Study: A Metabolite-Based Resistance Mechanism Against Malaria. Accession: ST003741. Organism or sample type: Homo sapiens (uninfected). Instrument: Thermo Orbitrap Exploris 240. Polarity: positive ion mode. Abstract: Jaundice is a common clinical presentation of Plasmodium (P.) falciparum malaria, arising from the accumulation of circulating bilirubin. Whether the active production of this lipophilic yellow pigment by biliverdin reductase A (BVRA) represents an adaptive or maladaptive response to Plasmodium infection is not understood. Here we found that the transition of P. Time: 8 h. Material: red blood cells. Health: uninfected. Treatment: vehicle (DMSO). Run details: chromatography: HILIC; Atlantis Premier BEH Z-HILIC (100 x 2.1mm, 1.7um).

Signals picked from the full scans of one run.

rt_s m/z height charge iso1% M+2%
162 118.061 6.2e4 - - -
162 239.968 4.7e4 - - -
162 210.135 4.6e4 - - -
162 254.159 4.4e4 - - -
163 135.121 1.7e5 - - -
163 160.114 8.9e4 - - -
163 287.154 8.5e4 - - -
163 86.096 8.2e4 - - -
163 95.068 5.5e4 - - -
165 83.060 2.4e5 - - -
165 232.135 7.9e4 - - -
166 76.039 3.2e5 - - -
166 184.985 2.4e5 - - -
166 338.136 8.8e4 - - -
169 616.201 8.7e4 1 21 -
169 192.105 7.1e4 - - -
169 616.208 5.5e4 1 33 -
170 226.100 4.0e5 1 13 7
170 68.464 3.3e5 - - -
170 172.133 3.1e5 - - -
170 111.091 2.5e5 - - -
170 68.576 1.1e5 - - -
171 184.985 2.8e5 - - -
171 651.144 2.6e5 1 40 31
172 83.060 2.3e5 - - -
172 185.983 2.2e5 - - -
172 669.179 6.9e4 1 43 35
173 676.207 5.6e4 1 45 -
173 76.039 3.2e5 - - -
173 214.118 1.4e5 - - -
174 163.123 1.5e5 1 15 -
176 111.091 2.1e5 - - -
176 248.141 1.2e5 - - -
177 194.117 1.9e5 - - -
178 200.085 5.6e5 1 9 5
179 185.983 2.5e5 - - -
180 167.092 1.7e5 - - -
181 247.150 2.2e5 - - -
181 247.135 2.1e5 - - -
181 247.133 1.0e5 - - -
